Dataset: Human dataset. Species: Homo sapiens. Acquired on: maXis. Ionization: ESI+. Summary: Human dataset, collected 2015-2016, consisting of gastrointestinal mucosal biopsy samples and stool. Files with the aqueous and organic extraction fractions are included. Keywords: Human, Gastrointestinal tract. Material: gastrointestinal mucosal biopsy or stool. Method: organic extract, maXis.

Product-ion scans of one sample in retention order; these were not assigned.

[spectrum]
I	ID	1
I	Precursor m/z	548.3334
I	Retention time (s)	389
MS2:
104.0998 / 192,
105.1044 / 21,
124.9898 / 83,
184.0603 / 999,
185.0640 / 65,
258.0921 / 28,
411.2828 / 33,
530.3242 / 84,
548.3340 / 223

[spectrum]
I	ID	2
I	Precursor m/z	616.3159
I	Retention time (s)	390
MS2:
146.9720 / 403,
147.9732 / 81,
184.0598 / 195,
301.0261 / 97,
317.1841 / 100,
411.2818 / 164,
412.2905 / 76,
433.2613 / 999,
434.2639 / 321,
435.2767 / 85,
557.2450 / 624,
558.2495 / 111,
559.2606 / 97,
616.3147 / 221

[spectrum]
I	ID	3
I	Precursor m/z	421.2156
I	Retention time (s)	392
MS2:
137.0388 / 98,
146.9750 / 454,
184.0660 / 261,
186.9950 / 119,
203.0318 / 81,
221.0479 / 230,
295.1802 / 79,
321.1296 / 735,
322.1340 / 92,
339.2042 / 138,
349.0855 / 80,
419.1646 / 143,
419.2473 / 79,
421.2148 / 999

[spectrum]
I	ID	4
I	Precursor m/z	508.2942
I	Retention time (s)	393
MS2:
95.0825 / 40,
97.0995 / 46,
107.0844 / 41,
121.0979 / 46,
135.1129 / 54,
149.1324 / 44,
184.0673 / 130,
226.0368 / 39,
247.2391 / 36,
265.2464 / 75,
267.2556 / 33,
308.2884 / 75,
367.2773 / 999,
368.2797 / 222

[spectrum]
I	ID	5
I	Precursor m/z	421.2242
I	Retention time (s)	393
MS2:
136.9277 / 955,
154.9365 / 206,
155.0106 / 211,
161.0920 / 377,
179.1032 / 210,
184.0700 / 272,
192.9552 / 453,
210.9645 / 447,
233.1840 / 330,
235.1626 / 999,
277.1739 / 477,
278.1750 / 249,
419.3027 / 188,
421.2265 / 305

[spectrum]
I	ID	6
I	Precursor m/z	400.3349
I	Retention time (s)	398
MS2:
95.0839 / 169,
115.9610 / 183,
117.9559 / 149,
144.1020 / 281,
184.0695 / 136,
210.9644 / 139,
227.0404 / 149,
283.1051 / 135,
339.2148 / 374,
340.2142 / 189,
341.2600 / 332,
359.1996 / 135,
361.1481 / 193,
400.3372 / 999

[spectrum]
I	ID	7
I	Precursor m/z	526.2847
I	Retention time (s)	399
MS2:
98.9787 / 52,
124.9928 / 54,
155.0016 / 97,
173.0107 / 72,
184.0627 / 999,
185.0659 / 49,
267.2518 / 26,
341.2854 / 564,
342.2889 / 105,
354.2796 / 72

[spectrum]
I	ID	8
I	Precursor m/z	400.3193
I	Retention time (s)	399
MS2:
115.9560 / 123,
131.9653 / 89,
133.0600 / 105,
144.0947 / 251,
144.1139 / 74,
184.0633 / 73,
186.0047 / 106,
210.9573 / 87,
239.2231 / 127,
321.1865 / 147,
339.2047 / 128,
341.2513 / 184,
342.2493 / 119,
400.3184 / 999

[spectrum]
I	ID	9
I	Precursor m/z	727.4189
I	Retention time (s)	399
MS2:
133.0573 / 28,
169.0103 / 33,
184.0621 / 226,
185.0624 / 28,
247.1926 / 26,
337.2534 / 105,
338.2585 / 26,
341.1066 / 28,
341.2876 / 37,
465.3203 / 27,
541.3211 / 28,
547.3270 / 29,
671.3301 / 38,
727.4188 / 999

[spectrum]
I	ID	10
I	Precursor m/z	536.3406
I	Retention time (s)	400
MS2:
104.1010 / 158,
124.0679 / 65,
124.9911 / 128,
135.1067 / 100,
173.0683 / 245,
184.0621 / 999,
185.0665 / 65,
258.0921 / 91,
266.2695 / 62,
279.2548 / 63,
341.2879 / 91,
364.2412 / 117,
534.8045 / 90,
536.3375 / 166

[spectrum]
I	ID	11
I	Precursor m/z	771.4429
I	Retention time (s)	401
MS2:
104.0982 / 23,
171.0574 / 29,
184.0622 / 253,
185.0652 / 46,
247.1891 / 23,
341.2839 / 43,
504.3174 / 19,
511.3334 / 39,
512.3378 / 39,
589.3354 / 21,
627.4988 / 25,
629.5104 / 23,
674.3537 / 19,
771.4423 / 999

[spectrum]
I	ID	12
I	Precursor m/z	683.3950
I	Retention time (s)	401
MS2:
141.0501 / 16,
184.0612 / 400,
185.0662 / 25,
194.1126 / 17,
239.2293 / 17,
341.2837 / 22,
372.0962 / 19,
385.1415 / 14,
597.2914 / 29,
621.9913 / 18,
646.3693 / 31,
647.3842 / 16,
680.3824 / 19,
683.3951 / 999

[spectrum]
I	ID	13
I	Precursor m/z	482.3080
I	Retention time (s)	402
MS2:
155.0044 / 50,
173.0144 / 22,
216.0544 / 25,
267.2581 / 21,
310.2988 / 139,
311.3027 / 37,
341.2930 / 999,
342.2961 / 215,
343.2991 / 28

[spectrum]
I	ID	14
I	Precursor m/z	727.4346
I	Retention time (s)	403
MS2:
179.1751 / 18,
184.0655 / 124,
185.0673 / 23,
186.0724 / 14,
291.2190 / 13,
337.2585 / 32,
339.2737 / 15,
341.2929 / 32,
375.1853 / 14,
505.3646 / 35,
506.3687 / 18,
540.2416 / 13,
724.3972 / 21,
727.4346 / 999

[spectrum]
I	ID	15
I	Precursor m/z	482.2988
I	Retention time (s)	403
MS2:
98.9779 / 28,
155.0005 / 56,
173.0092 / 29,
216.0495 / 27,
267.2512 / 22,
310.2910 / 232,
311.2937 / 48,
341.2855 / 999,
342.2873 / 316,
343.2890 / 30

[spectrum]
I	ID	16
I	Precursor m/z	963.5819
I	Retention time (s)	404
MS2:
216.0491 / 46,
310.2904 / 54,
341.2841 / 985,
342.2870 / 187,
343.2894 / 23,
421.2450 / 89,
464.2849 / 272,
465.2871 / 64,
482.2957 / 999,
483.2975 / 260,
484.3001 / 39

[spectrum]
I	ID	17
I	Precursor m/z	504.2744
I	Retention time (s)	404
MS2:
176.9800 / 60,
194.9900 / 183,
290.9166 / 58,
308.9234 / 74,
341.2843 / 327,
342.2875 / 132,
381.2728 / 62,
443.2253 / 143,
461.2343 / 999,
462.2392 / 275,
477.1979 / 104,
478.2009 / 53,
495.2108 / 47,
504.2747 / 92

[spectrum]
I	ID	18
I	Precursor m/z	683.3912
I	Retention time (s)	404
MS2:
109.0913 / 14,
124.9944 / 11,
133.0775 / 13,
145.0909 / 11,
184.0613 / 243,
185.0643 / 21,
199.0791 / 11,
287.1379 / 10,
341.2843 / 14,
425.2957 / 26,
597.2838 / 12,
646.3679 / 10,
681.3768 / 17,
683.3903 / 999

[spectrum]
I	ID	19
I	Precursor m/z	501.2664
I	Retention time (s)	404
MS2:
136.9210 / 136,
194.9907 / 166,
290.9141 / 131,
308.9254 / 154,
341.2825 / 583,
342.2865 / 89,
364.9462 / 70,
443.2266 / 186,
459.1888 / 89,
461.2339 / 999,
462.2367 / 133,
477.1985 / 243,
478.2044 / 68,
495.2076 / 89

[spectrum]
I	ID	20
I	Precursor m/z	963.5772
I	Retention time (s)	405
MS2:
154.9991 / 22,
216.0476 / 56,
310.2886 / 65,
341.2826 / 999,
342.2846 / 255,
343.2867 / 29,
421.2419 / 101,
464.2816 / 351,
465.2840 / 72,
482.2926 / 868,
483.2942 / 308,
484.2957 / 37

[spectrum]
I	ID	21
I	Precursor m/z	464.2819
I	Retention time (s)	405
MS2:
109.0946 / 317,
114.0825 / 449,
125.0853 / 297,
137.0868 / 297,
147.1064 / 327,
154.9979 / 331,
170.0821 / 292,
184.0602 / 999,
185.0551 / 312,
205.1744 / 283,
292.2780 / 512,
310.2892 / 292,
351.7751 / 283,
395.1436 / 322

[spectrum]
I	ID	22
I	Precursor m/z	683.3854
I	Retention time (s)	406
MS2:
124.9896 / 16,
142.0484 / 15,
184.0600 / 464,
185.0626 / 48,
186.0653 / 13,
187.0695 / 12,
291.2146 / 12,
341.2797 / 16,
421.2395 / 14,
437.3208 / 13,
495.3028 / 13,
680.3894 / 20,
681.3666 / 17,
683.3854 / 999

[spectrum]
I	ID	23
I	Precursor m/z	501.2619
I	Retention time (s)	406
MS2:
120.9578 / 80,
136.9212 / 80,
184.0585 / 107,
194.9887 / 109,
290.9135 / 88,
308.9230 / 130,
341.2797 / 424,
364.9455 / 102,
443.2219 / 110,
459.1861 / 60,
461.2312 / 999,
462.2327 / 81,
477.1950 / 182,
495.2027 / 55

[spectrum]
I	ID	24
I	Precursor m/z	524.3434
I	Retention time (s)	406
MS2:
104.1018 / 163,
124.9930 / 47,
184.0637 / 999,
185.0664 / 47,
258.0951 / 23,
341.2861 / 42,
506.3329 / 38,
524.3431 / 158

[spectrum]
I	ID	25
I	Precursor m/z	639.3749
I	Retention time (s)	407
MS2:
124.9926 / 34,
184.0628 / 957,
185.0667 / 53,
186.0659 / 25,
341.2877 / 26,
639.3740 / 999

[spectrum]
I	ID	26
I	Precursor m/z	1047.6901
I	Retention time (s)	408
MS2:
104.1028 / 113,
184.0654 / 212,
506.3390 / 41,
524.3500 / 999,
525.3519 / 263,
526.3535 / 42,
1047.6893 / 129

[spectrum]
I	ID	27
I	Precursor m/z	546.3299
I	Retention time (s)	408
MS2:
104.1027 / 273,
146.9743 / 187,
184.0647 / 28,
247.1942 / 25,
291.2172 / 27,
341.2889 / 190,
342.2935 / 28,
443.2314 / 24,
487.2585 / 999,
488.2610 / 235,
489.2645 / 41,
506.3369 / 31,
546.3298 / 164

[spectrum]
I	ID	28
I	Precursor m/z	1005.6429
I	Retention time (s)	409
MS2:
104.1029 / 117,
184.0650 / 200,
506.3383 / 54,
524.3480 / 999,
525.3519 / 280,
526.3535 / 45

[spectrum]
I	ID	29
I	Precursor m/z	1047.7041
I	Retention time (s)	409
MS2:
104.1040 / 131,
184.0678 / 237,
506.3447 / 50,
524.3564 / 999,
525.3590 / 267,
526.3600 / 42,
1047.7020 / 102

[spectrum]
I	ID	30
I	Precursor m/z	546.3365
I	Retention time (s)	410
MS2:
104.1036 / 295,
121.0607 / 29,
146.9767 / 222,
165.0855 / 32,
184.0665 / 38,
247.1975 / 49,
291.2232 / 42,
341.2940 / 183,
342.2968 / 43,
487.2648 / 999,
488.2672 / 267,
489.2676 / 58,
506.3426 / 26,
546.3352 / 137
